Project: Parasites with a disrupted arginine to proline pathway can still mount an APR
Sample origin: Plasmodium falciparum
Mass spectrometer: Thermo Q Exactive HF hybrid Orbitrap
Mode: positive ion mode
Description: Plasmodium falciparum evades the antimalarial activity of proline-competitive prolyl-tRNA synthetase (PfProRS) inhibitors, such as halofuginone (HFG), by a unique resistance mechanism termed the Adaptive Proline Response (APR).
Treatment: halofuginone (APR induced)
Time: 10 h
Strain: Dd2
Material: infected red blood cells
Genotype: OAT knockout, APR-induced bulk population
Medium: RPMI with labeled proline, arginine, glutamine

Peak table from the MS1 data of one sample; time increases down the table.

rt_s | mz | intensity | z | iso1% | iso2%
488 | 242.113 | 5.0e5 | - | - | -
488 | 277.054 | 7.5e5 | - | - | -
488 | 133.061 | 1.7e6 | - | - | -
489 | 277.053 | 7.7e5 | - | - | -
489 | 284.163 | 2.1e6 | - | - | -
489 | 279.066 | 6.0e5 | - | - | -
489 | 797.222 | 4.1e5 | - | - | -
489 | 198.185 | 3.8e6 | - | - | -
489 | 155.043 | 4.1e5 | - | - | -
489 | 196.170 | 2.6e6 | - | - | -
490 | 134.118 | 4.2e5 | - | - | -
490 | 100.076 | 2.7e6 | - | - | -
490 | 559.124 | 1.3e6 | 1 | 19 | 17
490 | 239.100 | 9.6e5 | - | - | -
491 | 575.098 | 6.2e5 | 1 | 17 | 24
491 | 301.041 | 5.3e5 | - | - | -
491 | 158.964 | 4.2e5 | - | - | -
491 | 74.096 | 3.8e6 | - | - | -
491 | 100.076 | 2.7e6 | - | - | -
491 | 279.060 | 9.5e5 | - | - | -
491 | 199.189 | 5.7e5 | - | - | -
491 | 172.133 | 5.1e5 | - | - | -
492 | 142.948 | 2.1e6 | - | - | -
492 | 164.930 | 1.1e6 | - | - | -
492 | 144.982 | 7.0e5 | - | - | -
493 | 196.170 | 2.8e6 | - | - | -
493 | 164.930 | 9.9e5 | - | - | -
493 | 198.185 | 3.8e6 | - | - | -
493 | 158.027 | 1.4e6 | - | - | -
493 | 90.977 | 1.0e6 | - | - | -
493 | 135.067 | 1.2e6 | - | - | -
493 | 144.982 | 7.5e5 | - | - | -
493 | 174.075 | 6.2e5 | - | - | -
493 | 239.113 | 4.5e5 | - | - | -
494 | 187.225 | 1.2e6 | - | - | -
494 | 144.982 | 7.1e5 | - | - | -
494 | 152.093 | 3.8e6 | - | - | -
494 | 158.027 | 1.7e6 | - | - | -
494 | 216.085 | 1.1e6 | - | - | -
494 | 147.076 | 6.6e5 | - | - | -
494 | 118.065 | 6.0e5 | - | - | -
494 | 116.071 | 4.6e5 | - | - | -
495 | 135.067 | 2.1e6 | - | - | -
495 | 130.050 | 4.1e5 | 1 | 7 | -
496 | 198.185 | 3.9e6 | - | - | -
496 | 142.948 | 1.8e6 | - | - | -
496 | 174.075 | 1.4e6 | - | - | -
496 | 164.930 | 1.0e6 | - | - | -
496 | 196.057 | 7.5e5 | - | - | -
496 | 147.076 | 6.5e5 | 1 | 9 | -
496 | 100.076 | 2.7e6 | - | - | -
497 | 90.977 | 1.2e6 | - | - | -
497 | 102.128 | 9.0e5 | - | - | -
497 | 158.964 | 4.4e5 | - | - | -
497 | 196.170 | 2.9e6 | - | - | -
497 | 226.951 | 1.4e6 | 1 | 4 | -
497 | 187.225 | 1.3e6 | - | - | -
497 | 194.115 | 7.3e5 | - | - | -
497 | 172.133 | 5.9e5 | - | - | -
498 | 198.185 | 3.8e6 | - | - | -
498 | 100.076 | 2.7e6 | - | - | -
498 | 219.134 | 4.3e5 | 1 | 9 | -
498 | 118.086 | 6.2e5 | - | - | -
498 | 247.159 | 5.0e5 | - | - | -
498 | 158.027 | 1.7e6 | - | - | -
498 | 70.065 | 4.0e5 | 1 | 9 | -
499 | 74.096 | 3.8e6 | - | - | -
499 | 187.225 | 1.1e6 | - | - | -
499 | 117.074 | 9.2e5 | 1 | 8 | -
499 | 160.034 | 4.2e5 | - | - | -
500 | 203.139 | 9.3e5 | 1 | 10 | -
500 | 118.086 | 5.7e5 | - | - | -
500 | 90.977 | 7.8e5 | - | - | -
500 | 192.123 | 3.3e6 | 1 | 8 | 1
501 | 196.170 | 2.8e6 | - | - | -
501 | 248.164 | 1.8e6 | - | - | -
501 | 144.982 | 8.5e5 | - | - | -
501 | 206.140 | 5.0e5 | 1 | 14 | -
501 | 142.948 | 1.5e6 | - | - | -
501 | 130.159 | 6.8e5 | - | - | -
501 | 195.088 | 5.1e5 | - | - | -
501 | 359.113 | 4.2e5 | 1 | 9 | -
501 | 158.027 | 1.6e6 | - | - | -
502 | 102.128 | 8.7e5 | - | - | -
502 | 216.085 | 1.0e6 | - | - | -
502 | 141.000 | 6.0e5 | - | - | -
502 | 118.065 | 5.0e5 | - | - | -
503 | 164.930 | 7.0e5 | - | - | -
503 | 198.185 | 3.7e6 | - | - | -
503 | 118.086 | 6.1e5 | - | - | -
503 | 187.225 | 1.4e6 | - | - | -
503 | 144.982 | 8.3e5 | - | - | -
503 | 90.977 | 7.2e5 | - | - | -
503 | 187.108 | 6.5e5 | 1 | 11 | -
503 | 195.088 | 5.2e5 | 1 | 12 | -
503 | 247.159 | 4.8e5 | - | - | -
504 | 116.071 | 1.0e6 | - | - | -
504 | 216.085 | 9.3e5 | - | - | -
505 | 74.096 | 3.7e6 | - | - | -
505 | 142.948 | 9.2e5 | - | - | -
505 | 118.086 | 6.6e5 | - | - | -
505 | 187.225 | 1.4e6 | - | - | -
505 | 190.107 | 9.4e5 | 1 | 10 | -
505 | 144.982 | 8.3e5 | - | - | -
505 | 184.986 | 6.1e5 | - | - | -
505 | 172.133 | 6.0e5 | - | - | -
505 | 196.170 | 2.8e6 | - | - | -
505 | 198.185 | 3.8e6 | - | - | -
506 | 100.076 | 2.6e6 | - | - | -
506 | 74.096 | 3.6e6 | - | - | -
506 | 102.128 | 9.8e5 | - | - | -
506 | 118.086 | 6.4e5 | - | - | -
506 | 184.986 | 7.3e5 | - | - | -
507 | 158.027 | 1.5e6 | - | - | -
507 | 90.977 | 5.8e5 | - | - | -
508 | 124.087 | 3.1e6 | - | - | -
508 | 226.951 | 2.1e6 | - | - | -
508 | 141.959 | 5.2e5 | - | - | -
508 | 216.923 | 4.4e5 | - | - | -
508 | 146.165 | 4.3e5 | - | - | -
509 | 90.977 | 1.3e6 | - | - | -
509 | 184.986 | 1.1e6 | - | - | -
509 | 182.985 | 4.8e5 | - | - | -
509 | 198.185 | 3.8e6 | - | - | -
509 | 74.096 | 3.3e6 | - | - | -
509 | 164.930 | 9.4e5 | - | - | -
509 | 100.076 | 2.8e6 | - | - | -
509 | 199.157 | 1.8e6 | 2 | 27 | -
509 | 158.027 | 1.3e6 | - | - | -
510 | 158.027 | 1.6e6 | - | - | -
510 | 216.085 | 1.0e6 | - | - | -
510 | 199.157 | 1.7e6 | - | - | -
511 | 158.027 | 1.6e6 | - | - | -
511 | 154.059 | 6.8e5 | - | - | -
511 | 196.170 | 2.6e6 | - | - | -
511 | 141.000 | 5.9e5 | - | - | -
511 | 142.948 | 1.1e6 | - | - | -
511 | 102.128 | 8.9e5 | - | - | -
511 | 118.065 | 5.7e5 | - | - | -
511 | 218.138 | 4.4e5 | 1 | 12 | -
512 | 170.033 | 8.1e5 | 1 | 6 | 7
512 | 186.981 | 6.1e5 | - | - | -
512 | 136.048 | 4.3e5 | - | - | -
512 | 196.170 | 2.7e6 | - | - | -
512 | 102.128 | 9.6e5 | - | - | -
512 | 144.982 | 8.9e5 | - | - | -
512 | 130.159 | 6.9e5 | - | - | -
512 | 160.133 | 2.7e6 | - | - | -
512 | 118.086 | 7.0e5 | - | - | -
512 | 195.088 | 4.7e5 | - | - | -
513 | 141.000 | 6.5e5 | 1 | 9 | -
513 | 74.096 | 3.6e6 | - | - | -
513 | 160.133 | 2.8e6 | 1 | 8 | -
513 | 143.959 | 6.8e5 | - | - | -
513 | 100.076 | 2.5e6 | - | - | -
513 | 105.110 | 1.7e6 | - | - | -
514 | 118.065 | 5.2e5 | - | - | -
514 | 118.086 | 7.2e5 | - | - | -
514 | 253.121 | 7.0e5 | 1 | 10 | 5
514 | 146.980 | 4.2e5 | - | - | -
514 | 198.185 | 3.9e6 | - | - | -
514 | 160.133 | 1.9e6 | - | - | -
514 | 195.088 | 5.2e5 | - | - | -
515 | 102.128 | 9.4e5 | - | - | -
515 | 139.988 | 4.7e5 | - | - | -
515 | 100.076 | 2.8e6 | - | - | -
515 | 125.986 | 5.0e5 | - | - | -
515 | 196.170 | 2.8e6 | - | - | -
515 | 172.133 | 6.0e5 | - | - | -
515 | 160.097 | 5.3e5 | - | - | -
515 | 199.189 | 5.1e5 | - | - | -
516 | 74.096 | 3.6e6 | - | - | -
516 | 184.986 | 1.9e6 | - | - | -
516 | 175.054 | 4.4e5 | - | - | -
516 | 440.138 | 4.4e5 | - | - | -
516 | 140.996 | 4.1e5 | - | - | -
516 | 144.982 | 9.3e5 | - | - | -
516 | 118.086 | 7.8e5 | - | - | -
516 | 130.159 | 7.0e5 | - | - | -
516 | 90.977 | 6.9e5 | - | - | -
517 | 139.988 | 5.0e5 | - | - | -
517 | 175.054 | 1.3e6 | - | - | -
517 | 160.097 | 5.6e5 | - | - | -
517 | 141.000 | 4.7e5 | - | - | -
517 | 143.959 | 7.3e5 | - | - | -
518 | 102.128 | 8.7e5 | - | - | -
518 | 142.948 | 7.1e5 | - | - | -
518 | 132.077 | 4.2e5 | - | - | -
518 | 118.065 | 5.7e5 | - | - | -
518 | 164.930 | 5.0e5 | - | - | -
518 | 175.054 | 2.9e6 | - | - | -
518 | 186.981 | 7.2e5 | - | - | -
518 | 140.996 | 4.2e5 | - | - | -
519 | 144.982 | 8.8e5 | - | - | -
519 | 255.100 | 8.5e5 | - | - | -
519 | 172.133 | 5.8e5 | - | - | -
519 | 141.000 | 5.7e5 | - | - | -
519 | 118.065 | 4.8e5 | - | - | -
519 | 130.159 | 6.6e5 | - | - | -
519 | 198.185 | 3.7e6 | - | - | -
